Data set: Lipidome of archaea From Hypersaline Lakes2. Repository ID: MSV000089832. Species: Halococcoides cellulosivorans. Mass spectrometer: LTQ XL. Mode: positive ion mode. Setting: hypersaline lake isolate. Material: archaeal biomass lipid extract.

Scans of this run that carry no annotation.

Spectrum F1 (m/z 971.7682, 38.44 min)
231.031[3] / 248.986[14] / 803.600[2] / 939.705[42] / 953.742[100] / 954.730[6]

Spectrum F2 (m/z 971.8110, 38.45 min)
231.028[3] / 249.121[16] / 803.711[4] / 939.823[39] / 953.716[100]

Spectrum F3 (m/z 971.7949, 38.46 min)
231.117[2] / 249.085[15] / 803.754[4] / 939.690[46] / 940.839[9] / 953.695[100] / 954.753[20]

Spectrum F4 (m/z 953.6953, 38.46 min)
217.043[6] / 231.030[21] / 249.008[100] / 389.656[8] / 409.362[5] / 519.533[9] / 529.338[40] / 585.435[21] / 599.284[26] / 603.529[12] / 641.567[5] / 655.572[54] / 673.478[13] / 723.416[6]

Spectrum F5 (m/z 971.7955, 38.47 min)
249.089[15] / 803.845[3] / 939.706[41] / 953.740[100] / 954.727[6]

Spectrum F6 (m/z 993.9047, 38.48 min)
271.103[28] / 289.100[5] / 457.449[5] / 745.932[21] / 746.919[12] / 825.801[29] / 826.820[15] / 881.828[16] / 882.874[9] / 961.893[34] / 962.867[16] / 975.892[19] / 976.861[10] / 993.909[100]

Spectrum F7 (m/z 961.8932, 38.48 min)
257.066[100] / 258.069[13] / 457.486[61] / 458.417[13] / 527.375[31] / 528.329[10] / 593.433[22] / 664.743[15] / 746.150[77] / 746.947[22] / 808.125[12] / 808.806[5] / 959.871[9]

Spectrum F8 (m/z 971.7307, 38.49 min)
231.058[4] / 249.113[18] / 803.661[4] / 939.149[3] / 939.875[49] / 951.687[5] / 953.835[100]

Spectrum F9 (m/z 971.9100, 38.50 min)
231.071[3] / 249.038[17] / 803.771[3] / 939.678[46] / 940.765[13] / 953.744[100] / 954.744[28]

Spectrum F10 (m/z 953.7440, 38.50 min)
216.992[7] / 231.089[19] / 249.022[100] / 389.685[5] / 427.474[5] / 519.494[9] / 529.294[39] / 530.438[5] / 585.571[23] / 599.382[25] / 603.619[12] / 655.497[49] / 656.495[8] / 673.589[12]

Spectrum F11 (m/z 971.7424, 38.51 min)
231.026[2] / 249.052[15] / 803.752[4] / 859.615[2] / 939.780[39] / 951.631[3] / 953.720[100]

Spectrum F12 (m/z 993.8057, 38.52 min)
271.018[81] / 289.019[13] / 457.461[13] / 527.472[11] / 745.901[53] / 746.961[31] / 825.869[94] / 826.892[45] / 881.862[44] / 882.869[26] / 961.895[100] / 962.849[41] / 975.894[50] / 976.885[29]

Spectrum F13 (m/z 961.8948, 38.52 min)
256.913[12] / 457.542[3] / 527.433[4] / 528.556[3] / 593.545[4] / 663.439[4] / 681.767[1] / 745.890[10] / 746.878[7] / 748.094[1] / 807.810[2] / 882.564[1] / 959.823[4] / 961.897[100]

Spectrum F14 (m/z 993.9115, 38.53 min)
271.127[61] / 289.105[10] / 457.424[11] / 527.620[13] / 625.507[5] / 695.479[7] / 713.441[5] / 745.814[61] / 825.867[100] / 881.940[66] / 961.066[6] / 961.867[91] / 975.928[68] / 991.830[35]

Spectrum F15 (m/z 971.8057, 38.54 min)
231.003[2] / 249.018[16] / 803.804[2] / 939.649[39] / 940.741[9] / 953.674[100] / 954.782[22]

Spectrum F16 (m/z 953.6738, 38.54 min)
217.012[9] / 231.147[20] / 249.166[100] / 357.374[5] / 427.403[4] / 505.515[6] / 529.281[58] / 530.326[6] / 585.362[33] / 599.346[34] / 603.491[18] / 655.502[47] / 673.490[13] / 723.597[5]

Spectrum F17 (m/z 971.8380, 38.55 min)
231.076[4] / 248.997[19] / 939.811[51] / 940.969[4] / 953.131[8] / 953.734[100] / 954.675[10]

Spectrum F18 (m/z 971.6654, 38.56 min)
231.145[2] / 248.981[16] / 803.727[4] / 939.832[46] / 951.708[3] / 953.722[100]

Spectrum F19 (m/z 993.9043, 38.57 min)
271.060[87] / 289.038[14] / 457.433[14] / 745.942[54] / 746.908[36] / 825.835[93] / 826.817[45] / 881.842[44] / 882.817[28] / 961.895[100] / 962.905[59] / 975.894[63] / 976.850[29] / 991.832[15]

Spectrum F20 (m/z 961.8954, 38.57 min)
257.109[82] / 457.525[46] / 458.481[10] / 527.468[26] / 537.448[17] / 593.685[6] / 664.736[7] / 681.576[9] / 745.895[100] / 746.953[23] / 747.923[11] / 807.308[5] / 828.137[6] / 959.889[36]

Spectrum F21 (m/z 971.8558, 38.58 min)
231.112[3] / 249.034[16] / 803.740[3] / 939.668[42] / 940.826[11] / 953.683[100] / 954.708[27]

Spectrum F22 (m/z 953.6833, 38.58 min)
217.070[9] / 231.091[20] / 249.172[100] / 337.348[19] / 427.291[10] / 505.475[7] / 529.312[50] / 585.417[22] / 599.441[41] / 603.389[14] / 655.531[37] / 656.555[10] / 673.484[13] / 723.900[7]

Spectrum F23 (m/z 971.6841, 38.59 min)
249.093[15] / 803.666[5] / 939.137[5] / 939.814[44] / 940.769[4] / 953.735[100] / 954.824[6]

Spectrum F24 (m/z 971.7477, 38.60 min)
231.112[3] / 249.143[14] / 803.760[4] / 937.713[3] / 938.932[3] / 939.645[40] / 951.762[4] / 953.633[100]

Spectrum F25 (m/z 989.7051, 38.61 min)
271.235[23] / 643.650[17] / 713.568[100] / 714.656[17] / 716.916[8] / 743.891[18] / 823.824[24] / 838.147[6] / 879.983[20] / 959.171[12] / 959.952[31] / 970.752[7] / 974.018[23] / 987.753[32]

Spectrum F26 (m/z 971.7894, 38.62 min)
231.121[2] / 249.166[17] / 803.717[3] / 939.816[45] / 940.866[8] / 953.722[100] / 954.715[20]

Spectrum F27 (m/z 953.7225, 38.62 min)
217.100[5] / 231.141[22] / 248.969[100] / 435.420[6] / 505.503[10] / 519.442[9] / 529.296[55] / 585.485[30] / 599.352[45] / 603.468[14] / 655.590[69] / 656.665[17] / 673.388[16] / 723.614[10]

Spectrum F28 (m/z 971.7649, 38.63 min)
231.107[2] / 249.035[18] / 803.953[5] / 937.895[3] / 939.211[3] / 939.896[39] / 951.655[7] / 953.131[9] / 953.775[100]

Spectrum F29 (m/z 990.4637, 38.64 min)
271.057[49] / 289.056[9] / 625.489[11] / 643.531[50] / 713.526[68] / 714.558[18] / 743.874[56] / 805.960[13] / 823.883[89] / 879.792[38] / 959.850[100] / 973.761[36] / 987.787[10] / 988.873[20]

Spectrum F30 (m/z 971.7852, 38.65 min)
231.177[3] / 249.125[16] / 803.753[5] / 939.769[45] / 940.908[11] / 953.794[100] / 954.826[18]

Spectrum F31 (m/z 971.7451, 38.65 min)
231.046[2] / 249.147[15] / 803.758[3] / 939.687[43] / 940.761[8] / 953.694[100] / 954.749[17]

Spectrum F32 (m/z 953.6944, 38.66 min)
217.104[9] / 231.076[19] / 249.098[100] / 337.378[22] / 389.677[6] / 519.601[6] / 529.360[35] / 585.492[25] / 599.461[34] / 603.541[6] / 655.493[59] / 656.734[6] / 673.538[20] / 723.523[8]

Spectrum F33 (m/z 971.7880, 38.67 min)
231.095[3] / 249.100[14] / 803.684[3] / 939.700[37] / 940.725[2] / 951.834[3] / 953.640[100] / 954.650[4]

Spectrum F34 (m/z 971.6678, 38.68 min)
249.135[14] / 803.788[4] / 937.818[2] / 939.197[8] / 939.835[32] / 951.732[6] / 953.602[100]

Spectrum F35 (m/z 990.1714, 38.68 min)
271.069[35] / 643.460[29] / 713.507[100] / 714.610[15] / 743.974[35] / 805.664[15] / 823.885[84] / 879.698[41] / 952.911[7] / 957.909[16] / 959.926[68] / 971.844[13] / 973.844[53] / 987.713[18]

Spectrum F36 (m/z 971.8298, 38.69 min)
231.067[3] / 249.005[16] / 803.829[3] / 939.688[44] / 940.751[12] / 951.653[2] / 953.697[100] / 954.707[27]

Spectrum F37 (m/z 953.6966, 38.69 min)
217.070[7] / 231.007[15] / 249.071[100] / 337.415[24] / 529.351[35] / 571.386[6] / 585.444[25] / 599.416[43] / 600.384[9] / 603.428[8] / 655.483[45] / 656.453[11] / 673.429[11] / 921.862[5]

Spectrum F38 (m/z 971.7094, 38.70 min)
249.119[12] / 803.887[4] / 937.926[2] / 939.699[50] / 940.697[4] / 951.938[3] / 953.672[100] / 954.747[10]

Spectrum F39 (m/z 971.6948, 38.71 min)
249.056[14] / 803.705[3] / 937.731[4] / 939.743[37] / 951.730[7] / 953.662[100]

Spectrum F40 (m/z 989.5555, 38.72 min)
270.939[12] / 457.445[5] / 713.525[100] / 714.621[20] / 743.993[25] / 823.099[3] / 878.909[6] / 879.909[11] / 957.952[5] / 959.926[13] / 971.453[6] / 981.654[5] / 987.224[3] / 987.836[6]

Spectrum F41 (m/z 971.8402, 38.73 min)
231.144[3] / 249.058[16] / 803.780[2] / 939.772[40] / 940.896[8] / 951.669[3] / 953.776[100] / 954.834[18]

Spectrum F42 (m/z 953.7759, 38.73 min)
216.941[6] / 231.057[13] / 248.952[100] / 449.412[5] / 505.510[9] / 519.560[7] / 529.333[50] / 530.392[5] / 585.578[31] / 599.341[40] / 603.466[7] / 655.483[35] / 673.666[16] / 723.740[10]

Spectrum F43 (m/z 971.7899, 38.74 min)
231.035[3] / 249.135[18] / 803.812[5] / 939.731[47] / 940.816[3] / 951.727[7] / 953.685[100] / 954.773[7]

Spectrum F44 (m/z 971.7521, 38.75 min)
231.140[2] / 249.032[15] / 673.469[2] / 937.871[5] / 939.040[7] / 939.714[33] / 951.709[13] / 953.591[100] / 954.661[3]

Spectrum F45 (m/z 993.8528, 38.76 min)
271.118[62] / 289.165[13] / 457.374[13] / 745.813[55] / 746.944[14] / 825.896[89] / 826.939[30] / 881.891[37] / 882.987[14] / 961.839[100] / 962.869[29] / 975.986[57] / 976.852[14] / 991.852[51]

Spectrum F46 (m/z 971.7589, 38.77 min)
231.092[3] / 249.170[14] / 803.769[3] / 939.755[42] / 940.841[6] / 951.830[3] / 953.612[100] / 954.741[17]

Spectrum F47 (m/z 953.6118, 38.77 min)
217.148[7] / 231.009[20] / 249.065[100] / 427.452[6] / 505.402[7] / 519.554[4] / 529.405[43] / 571.398[4] / 585.552[24] / 599.568[35] / 603.395[13] / 655.550[37] / 656.507[5] / 673.457[17]

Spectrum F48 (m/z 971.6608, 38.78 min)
231.036[3] / 249.122[18] / 803.584[4] / 937.840[3] / 939.664[47] / 951.809[2] / 953.649[100] / 954.683[7]

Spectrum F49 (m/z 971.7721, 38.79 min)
231.114[5] / 249.101[20] / 803.713[5] / 937.809[9] / 939.700[50] / 940.758[2] / 951.660[16] / 953.121[19] / 953.772[100] / 954.736[4]

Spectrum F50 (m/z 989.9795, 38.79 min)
271.113[36] / 289.040[9] / 455.451[7] / 525.355[5] / 643.424[11] / 693.625[6] / 713.650[100] / 714.622[23] / 743.873[39] / 823.859[90] / 837.805[6] / 879.854[26] / 959.892[63] / 973.840[41]

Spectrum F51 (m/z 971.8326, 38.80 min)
231.001[3] / 248.977[16] / 803.787[3] / 937.795[2] / 939.730[45] / 940.831[8] / 951.777[4] / 953.719[100] / 954.745[20]

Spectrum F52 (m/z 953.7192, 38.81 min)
231.001[14] / 248.998[100] / 305.120[6] / 337.361[20] / 407.654[23] / 427.477[7] / 529.378[48] / 585.386[25] / 599.478[45] / 603.570[12] / 654.981[15] / 655.643[42] / 656.638[7] / 673.367[14]

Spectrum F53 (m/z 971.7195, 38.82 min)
230.997[2] / 249.133[18] / 803.772[4] / 937.682[3] / 939.122[3] / 939.791[37] / 940.742[3] / 951.728[4] / 952.697[8] / 953.742[100] / 954.794[9]

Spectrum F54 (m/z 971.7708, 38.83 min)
231.048[2] / 248.972[23] / 803.628[3] / 937.709[6] / 939.007[5] / 939.841[46] / 951.691[18] / 952.935[12] / 953.753[100] / 954.550[4]

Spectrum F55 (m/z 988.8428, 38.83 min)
271.113[3] / 500.983[3] / 643.776[3] / 654.981[3] / 713.546[100] / 714.721[19] / 741.959[2] / 782.689[3] / 856.083[2] / 928.624[2] / 969.027[6] / 970.625[5] / 986.720[17]

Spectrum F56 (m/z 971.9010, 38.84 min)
231.045[3] / 249.080[18] / 803.677[3] / 937.753[3] / 939.762[49] / 940.810[13] / 951.714[4] / 953.184[8] / 953.849[100] / 954.825[27]

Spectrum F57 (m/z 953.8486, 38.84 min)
217.059[6] / 231.096[12] / 248.993[100] / 505.509[9] / 519.633[6] / 529.274[38] / 585.480[20] / 586.577[6] / 599.300[26] / 603.469[12] / 655.528[45] / 656.564[8] / 673.433[18] / 723.600[5]

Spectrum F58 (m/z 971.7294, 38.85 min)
231.081[2] / 249.111[16] / 803.708[3] / 937.818[4] / 939.712[44] / 940.914[2] / 951.935[7] / 953.026[14] / 953.682[100] / 954.851[7]

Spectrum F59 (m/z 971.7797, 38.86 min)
231.212[2] / 249.032[23] / 803.739[5] / 937.790[8] / 939.225[11] / 939.848[48] / 951.807[24] / 953.128[22] / 953.755[100] / 954.648[5]

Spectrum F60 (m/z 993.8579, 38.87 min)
271.141[21] / 457.375[6] / 713.566[6] / 745.792[18] / 746.903[6] / 825.908[30] / 826.875[8] / 881.857[21] / 882.895[8] / 961.807[28] / 962.934[8] / 975.905[15] / 991.870[28] / 993.847[100]

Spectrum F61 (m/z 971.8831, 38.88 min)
231.113[4] / 249.124[21] / 803.767[3] / 937.695[3] / 939.720[48] / 940.846[13] / 951.740[6] / 953.060[11] / 953.733[100] / 954.744[30]

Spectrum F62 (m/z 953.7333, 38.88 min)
216.991[8] / 231.125[19] / 248.986[100] / 449.487[7] / 519.670[8] / 529.412[39] / 585.361[19] / 599.387[25] / 600.439[8] / 603.317[14] / 641.549[5] / 655.468[39] / 656.439[8] / 673.424[17]

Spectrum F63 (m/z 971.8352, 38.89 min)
231.162[3] / 249.146[22] / 937.736[21] / 938.942[10] / 939.809[41] / 940.743[5] / 951.801[29] / 952.885[24] / 953.725[100] / 954.687[13]

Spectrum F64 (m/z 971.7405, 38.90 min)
231.091[4] / 248.993[17] / 803.585[2] / 937.708[2] / 939.721[42] / 940.767[13] / 951.668[2] / 953.173[12] / 953.798[100] / 954.892[23]

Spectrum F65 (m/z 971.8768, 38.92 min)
231.062[3] / 249.005[20] / 803.671[3] / 937.730[4] / 939.748[50] / 940.778[13] / 951.757[8] / 953.140[16] / 953.828[100] / 954.686[24]

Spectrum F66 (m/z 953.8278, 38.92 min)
216.983[7] / 230.983[15] / 249.033[100] / 519.508[6] / 529.305[35] / 530.389[5] / 571.373[5] / 585.455[26] / 599.522[34] / 603.349[12] / 655.556[36] / 656.469[6] / 673.591[17] / 723.922[6]

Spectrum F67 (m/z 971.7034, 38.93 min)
231.090[2] / 249.004[17] / 938.449[5] / 939.681[55] / 940.701[5] / 951.520[6] / 952.693[9] / 953.721[100] / 954.843[10]

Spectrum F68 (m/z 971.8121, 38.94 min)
217.210[3] / 231.145[5] / 249.128[23] / 803.730[3] / 937.867[21] / 939.007[9] / 939.898[38] / 940.705[3] / 951.800[36] / 952.975[26] / 953.764[100] / 954.687[12]

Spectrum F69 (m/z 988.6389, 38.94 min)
271.052[2] / 695.399[3] / 713.529[100] / 714.586[29] / 821.863[4] / 896.024[2] / 957.947[3] / 969.413[3] / 970.688[2] / 971.947[3] / 986.865[19]

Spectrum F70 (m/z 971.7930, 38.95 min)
231.145[3] / 249.034[18] / 803.680[2] / 937.726[5] / 939.717[44] / 940.889[9] / 951.791[10] / 953.722[100] / 954.814[17]

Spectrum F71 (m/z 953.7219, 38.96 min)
231.106[16] / 249.087[100] / 405.483[5] / 505.567[6] / 529.475[33] / 585.540[25] / 586.458[6] / 598.860[4] / 599.468[31] / 603.450[16] / 655.663[38] / 656.601[6] / 672.923[4] / 673.558[14]

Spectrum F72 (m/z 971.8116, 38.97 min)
231.006[2] / 249.082[21] / 803.782[4] / 937.641[5] / 938.698[3] / 939.727[48] / 940.826[7] / 951.700[15] / 952.888[13] / 953.791[100] / 954.805[8]

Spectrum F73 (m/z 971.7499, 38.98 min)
231.187[3] / 249.023[31] / 803.564[5] / 937.829[21] / 938.666[7] / 939.787[49] / 951.642[47] / 952.723[18] / 953.708[100] / 954.844[11]

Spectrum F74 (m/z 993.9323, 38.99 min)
271.015[25] / 457.383[7] / 643.536[7] / 713.644[14] / 743.858[6] / 745.888[20] / 823.850[6] / 824.933[9] / 825.871[36] / 881.935[16] / 959.772[9] / 961.873[29] / 976.003[21] / 991.790[100]

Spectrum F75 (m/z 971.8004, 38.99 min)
231.064[3] / 249.062[18] / 803.834[3] / 937.828[6] / 939.046[6] / 939.729[36] / 940.846[8] / 951.748[11] / 953.643[100] / 954.779[16]

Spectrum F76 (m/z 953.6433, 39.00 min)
217.062[7] / 231.028[22] / 249.016[100] / 319.344[4] / 357.297[5] / 389.319[5] / 435.469[5] / 449.526[7] / 529.284[56] / 585.506[23] / 599.408[33] / 603.493[15] / 655.529[44] / 673.422[19]

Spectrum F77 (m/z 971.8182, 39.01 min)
231.066[3] / 249.150[30] / 803.786[5] / 937.712[22] / 938.866[18] / 939.827[51] / 940.963[4] / 951.759[55] / 952.667[23] / 953.724[100] / 954.850[7]

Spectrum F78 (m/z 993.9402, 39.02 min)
271.117[32] / 289.029[7] / 713.668[12] / 745.839[24] / 823.827[7] / 825.881[33] / 826.893[8] / 881.942[18] / 959.935[7] / 961.010[7] / 961.823[39] / 962.832[12] / 975.860[17] / 991.824[100]

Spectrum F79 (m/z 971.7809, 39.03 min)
231.062[3] / 249.155[19] / 803.825[3] / 937.801[8] / 939.203[11] / 939.806[36] / 940.857[8] / 951.736[17] / 952.864[11] / 953.791[100] / 954.792[19]

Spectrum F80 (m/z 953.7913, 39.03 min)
217.032[6] / 231.151[18] / 249.131[100] / 427.431[5] / 519.530[10] / 529.393[38] / 571.514[5] / 585.404[28] / 599.473[36] / 603.528[14] / 655.562[49] / 656.482[5] / 673.379[14] / 723.804[6]

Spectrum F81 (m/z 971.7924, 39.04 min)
230.949[4] / 249.080[27] / 937.774[28] / 938.742[17] / 939.748[47] / 940.659[5] / 951.770[72] / 952.747[35] / 953.715[100] / 954.740[15]

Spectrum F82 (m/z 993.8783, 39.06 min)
271.046[18] / 289.026[5] / 643.420[7] / 713.599[12] / 745.941[13] / 823.754[8] / 825.893[21] / 881.800[11] / 959.770[6] / 961.039[8] / 961.894[23] / 975.843[14] / 991.842[100] / 993.871[86]

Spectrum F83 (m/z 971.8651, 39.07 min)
231.078[3] / 249.022[20] / 803.678[4] / 937.765[10] / 938.677[4] / 939.757[48] / 940.830[10] / 951.680[20] / 952.870[14] / 953.814[100] / 954.759[24]

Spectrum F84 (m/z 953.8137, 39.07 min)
231.008[17] / 249.090[100] / 337.415[16] / 407.500[18] / 449.470[4] / 519.568[5] / 529.393[35] / 530.310[4] / 585.450[19] / 599.533[26] / 603.413[17] / 655.474[38] / 656.612[7] / 673.408[15]

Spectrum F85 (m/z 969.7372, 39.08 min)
230.980[4] / 249.058[40] / 291.765[2] / 571.649[2] / 937.013[8] / 937.759[61] / 938.751[20] / 949.540[9] / 951.637[100] / 952.763[45]

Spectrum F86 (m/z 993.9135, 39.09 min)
271.071[40] / 643.515[10] / 713.547[21] / 745.722[24] / 746.830[10] / 825.900[35] / 826.887[19] / 881.909[18] / 882.901[11] / 961.833[37] / 962.829[22] / 975.913[23] / 976.864[12] / 991.822[100]

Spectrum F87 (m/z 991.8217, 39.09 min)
271.034[64] / 525.375[23] / 743.834[38] / 745.828[43] / 823.822[100] / 824.891[19] / 825.791[45] / 879.866[76] / 881.066[22] / 882.033[20] / 959.885[66] / 962.008[58] / 973.905[51] / 975.942[23]

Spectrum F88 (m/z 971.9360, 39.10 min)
230.980[3] / 249.083[22] / 803.673[3] / 937.719[12] / 938.722[6] / 939.758[43] / 940.921[12] / 951.746[23] / 952.736[13] / 953.791[100] / 954.746[29]

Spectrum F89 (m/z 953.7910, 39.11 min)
216.980[7] / 231.032[13] / 249.025[100] / 337.303[14] / 529.376[39] / 530.426[8] / 585.480[17] / 599.446[31] / 600.579[6] / 603.311[16] / 653.509[9] / 655.529[42] / 656.536[9] / 673.527[12]

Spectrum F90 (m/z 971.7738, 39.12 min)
217.084[2] / 231.154[7] / 249.168[42] / 801.685[3] / 803.643[3] / 858.671[2] / 937.747[35] / 938.899[18] / 939.715[41] / 940.917[8] / 951.657[80] / 952.774[36] / 953.741[100] / 954.760[16]

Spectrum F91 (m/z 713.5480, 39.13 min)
209.000[25] / 271.058[97] / 289.147[11] / 465.822[6] / 527.528[100] / 528.466[14] / 601.466[23] / 602.627[13] / 681.682[27] / 682.515[15] / 694.875[5] / 695.526[45] / 696.396[10] / 711.390[6]
